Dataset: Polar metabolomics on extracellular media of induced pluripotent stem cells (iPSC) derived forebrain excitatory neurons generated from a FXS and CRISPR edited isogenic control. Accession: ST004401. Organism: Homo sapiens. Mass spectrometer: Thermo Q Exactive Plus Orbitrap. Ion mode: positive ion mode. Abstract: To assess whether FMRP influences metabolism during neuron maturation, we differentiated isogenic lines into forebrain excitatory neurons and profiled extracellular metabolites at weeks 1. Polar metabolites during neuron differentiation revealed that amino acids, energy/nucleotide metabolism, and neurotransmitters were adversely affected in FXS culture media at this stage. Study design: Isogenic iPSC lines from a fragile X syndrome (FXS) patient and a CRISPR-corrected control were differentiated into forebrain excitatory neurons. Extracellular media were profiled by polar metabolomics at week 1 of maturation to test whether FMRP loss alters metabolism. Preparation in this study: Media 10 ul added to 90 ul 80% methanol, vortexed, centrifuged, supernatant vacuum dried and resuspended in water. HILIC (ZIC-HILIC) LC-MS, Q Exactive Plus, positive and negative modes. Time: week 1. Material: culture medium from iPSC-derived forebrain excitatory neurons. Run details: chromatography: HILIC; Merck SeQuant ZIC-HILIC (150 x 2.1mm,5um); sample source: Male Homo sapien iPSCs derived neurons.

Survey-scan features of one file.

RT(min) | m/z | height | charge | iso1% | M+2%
15.32 | 230.175 | 1.8e4 | - | - | -
15.32 | 167.081 | 1.6e4 | - | - | -
15.32 | 164.120 | 1.6e4 | - | - | -
15.37 | 291.068 | 2.3e4 | - | - | -
15.37 | 126.103 | 2.0e4 | - | - | -
15.37 | 684.202 | 1.9e4 | - | - | -
15.40 | 184.133 | 2.5e4 | - | - | -
15.40 | 227.102 | 2.2e4 | - | - | -
15.40 | 374.903 | 1.9e4 | - | - | -
15.40 | 195.113 | 1.9e4 | - | - | -
15.40 | 125.986 | 1.9e4 | - | - | -
15.40 | 188.107 | 1.8e4 | - | - | -
15.42 | 74.095 | 1.1e5 | - | - | -
15.42 | 157.080 | 2.9e4 | - | - | -
15.42 | 187.108 | 2.3e4 | - | - | -
15.42 | 235.080 | 2.3e4 | - | - | -
15.42 | 98.985 | 2.2e4 | - | - | -
15.42 | 155.107 | 2.2e4 | - | - | -
15.42 | 209.165 | 2.2e4 | - | - | -
15.45 | 95.061 | 4.0e5 | - | - | -
15.45 | 74.061 | 2.6e5 | - | - | -
15.45 | 153.091 | 2.8e4 | - | - | -
15.45 | 213.215 | 2.5e4 | - | - | -
15.45 | 183.168 | 2.1e4 | - | - | -
15.45 | 164.115 | 1.7e4 | - | - | -
15.47 | 212.084 | 5.1e4 | - | - | -
15.47 | 229.235 | 2.3e4 | - | - | -
15.47 | 314.269 | 2.1e4 | - | - | -
15.47 | 84.064 | 1.9e4 | - | - | -
15.49 | 100.112 | 4.8e5 | - | - | -
15.49 | 70.066 | 3.1e5 | - | - | -
15.49 | 120.091 | 4.8e4 | - | - | -
15.49 | 145.986 | 2.4e4 | - | - | -
15.49 | 242.879 | 2.1e4 | - | - | -
15.49 | 119.093 | 1.8e4 | - | - | -
15.52 | 285.200 | 2.6e4 | - | - | -
15.52 | 192.175 | 2.3e4 | - | - | -
15.52 | 220.169 | 2.0e4 | - | - | -
15.54 | 222.966 | 3.5e4 | - | - | -
15.54 | 140.070 | 2.7e4 | - | - | -
15.54 | 222.921 | 2.4e4 | - | - | -
15.54 | 129.074 | 2.4e4 | - | - | -
15.54 | 251.070 | 2.3e4 | - | - | -
15.54 | 224.881 | 2.2e4 | - | - | -
15.57 | 100.112 | 4.4e5 | - | - | -
15.57 | 149.082 | 2.5e4 | - | - | -
15.57 | 165.071 | 2.5e4 | - | - | -
15.57 | 209.154 | 2.0e4 | - | - | -
15.57 | 134.060 | 1.8e4 | - | - | -
15.59 | 88.079 | 2.7e4 | - | - | -
15.59 | 170.925 | 2.4e4 | - | - | -
15.59 | 179.118 | 1.9e4 | - | - | -
15.59 | 237.909 | 1.7e4 | - | - | -
15.61 | 155.107 | 2.4e4 | - | - | -
15.64 | 95.061 | 4.3e5 | - | - | -
15.64 | 170.081 | 2.8e4 | - | - | -
15.64 | 159.076 | 2.6e4 | - | - | -
15.66 | 118.082 | 6.7e4 | - | - | -
15.66 | 212.085 | 4.9e4 | - | - | -
15.66 | 195.138 | 2.5e4 | - | - | -
15.66 | 251.200 | 2.2e4 | - | - | -
15.66 | 213.123 | 2.1e4 | - | - | -
15.66 | 240.170 | 1.9e4 | - | - | -
15.66 | 259.891 | 1.7e4 | - | - | -
15.69 | 274.057 | 2.5e4 | - | - | -
15.69 | 238.943 | 2.0e4 | - | - | -
15.71 | 242.879 | 2.8e4 | - | - | -
15.71 | 137.082 | 2.4e4 | - | - | -
15.71 | 311.269 | 2.1e4 | - | - | -
15.71 | 241.216 | 1.8e4 | - | - | -
15.74 | 74.117 | 3.0e4 | - | - | -
15.74 | 156.150 | 2.8e4 | - | - | -
15.74 | 173.992 | 2.7e4 | - | - | -
15.74 | 243.913 | 2.6e4 | - | - | -
15.74 | 174.112 | 2.1e4 | - | - | -
15.74 | 162.091 | 1.9e4 | - | - | -
15.74 | 225.123 | 1.6e4 | - | - | -
15.76 | 182.118 | 2.5e4 | - | - | -
15.76 | 326.280 | 2.3e4 | - | - | -
15.76 | 119.040 | 2.3e4 | - | - | -
15.76 | 220.925 | 2.0e4 | - | - | -
15.76 | 282.933 | 1.9e4 | - | - | -
15.76 | 168.065 | 1.5e4 | - | - | -
15.78 | 74.095 | 1.0e5 | - | - | -
15.78 | 373.321 | 2.5e4 | - | - | -
15.78 | 94.045 | 2.3e4 | - | - | -
15.78 | 121.101 | 2.1e4 | - | - | -
15.78 | 138.103 | 2.1e4 | - | - | -
15.78 | 234.149 | 2.1e4 | - | - | -
15.78 | 291.068 | 1.9e4 | - | - | -
15.78 | 159.157 | 1.7e4 | - | - | -
15.78 | 221.017 | 1.7e4 | - | - | -
15.81 | 123.081 | 2.9e4 | - | - | -
15.81 | 251.070 | 2.4e4 | - | - | -
15.81 | 125.986 | 2.3e4 | - | - | -
15.81 | 105.074 | 2.0e4 | - | - | -
15.83 | 120.091 | 3.7e4 | - | - | -
15.83 | 83.050 | 2.7e4 | - | - | -
15.86 | 100.112 | 4.6e5 | - | - | -
15.86 | 185.128 | 2.4e4 | - | - | -
15.86 | 118.099 | 2.0e4 | - | - | -
15.86 | 164.082 | 1.7e4 | - | - | -
15.91 | 146.154 | 2.6e4 | - | - | -
15.93 | 111.075 | 2.4e4 | - | - | -
15.93 | 222.920 | 2.3e4 | - | - | -
15.93 | 113.060 | 2.2e4 | - | - | -
15.93 | 137.082 | 2.0e4 | - | - | -
15.95 | 178.086 | 2.3e4 | - | - | -
15.95 | 165.071 | 2.2e4 | - | - | -
15.95 | 188.107 | 2.0e4 | - | - | -
15.98 | 184.133 | 2.5e4 | - | - | -
15.98 | 135.077 | 2.1e4 | - | - | -
16.00 | 198.001 | 3.3e4 | - | - | -
16.00 | 172.146 | 2.9e4 | - | - | -
16.00 | 163.098 | 2.4e4 | - | - | -
16.00 | 175.144 | 2.2e4 | - | - | -
16.00 | 228.196 | 2.0e4 | - | - | -
16.03 | 100.112 | 4.7e5 | - | - | -
16.03 | 219.989 | 3.1e4 | - | - | -
16.03 | 237.196 | 2.5e4 | - | - | -
16.03 | 262.144 | 1.9e4 | - | - | -
16.03 | 220.925 | 1.8e4 | - | - | -
16.05 | 118.083 | 6.3e4 | - | - | -
16.05 | 149.082 | 2.2e4 | - | - | -
16.05 | 219.983 | 2.1e4 | - | - | -
16.05 | 121.065 | 1.8e4 | - | - | -
16.07 | 224.114 | 2.1e4 | - | - | -
16.10 | 95.061 | 4.5e5 | - | - | -
16.10 | 83.061 | 2.9e5 | - | - | -
16.10 | 97.085 | 2.1e4 | - | - | -
16.10 | 168.946 | 2.0e4 | - | - | -
16.12 | 166.975 | 2.4e4 | - | - | -
16.12 | 314.269 | 2.0e4 | - | - | -
16.15 | 209.154 | 2.3e4 | - | - | -
16.17 | 156.150 | 2.3e4 | - | - | -
16.17 | 185.184 | 1.9e4 | - | - | -
16.17 | 116.053 | 1.9e4 | - | - | -
16.20 | 187.108 | 2.3e4 | - | - | -
16.22 | 203.107 | 2.1e4 | - | - | -
16.22 | 188.107 | 1.9e4 | - | - | -
16.22 | 128.090 | 1.9e4 | - | - | -
16.24 | 137.082 | 3.2e4 | - | - | -
16.24 | 108.081 | 2.2e4 | - | - | -
16.24 | 243.913 | 1.8e4 | - | - | -
16.27 | 100.112 | 4.7e5 | - | - | -
16.27 | 213.123 | 2.5e4 | - | - | -
16.27 | 282.933 | 2.4e4 | - | - | -
16.27 | 211.200 | 2.4e4 | - | - | -
16.29 | 182.085 | 2.4e4 | - | - | -
16.29 | 170.093 | 1.9e4 | - | - | -
16.32 | 177.127 | 2.0e4 | - | - | -
16.32 | 267.173 | 2.0e4 | - | - | -
16.34 | 70.066 | 3.0e5 | - | - | -
16.34 | 297.960 | 2.4e4 | - | - | -
16.34 | 240.108 | 2.3e4 | - | - | -
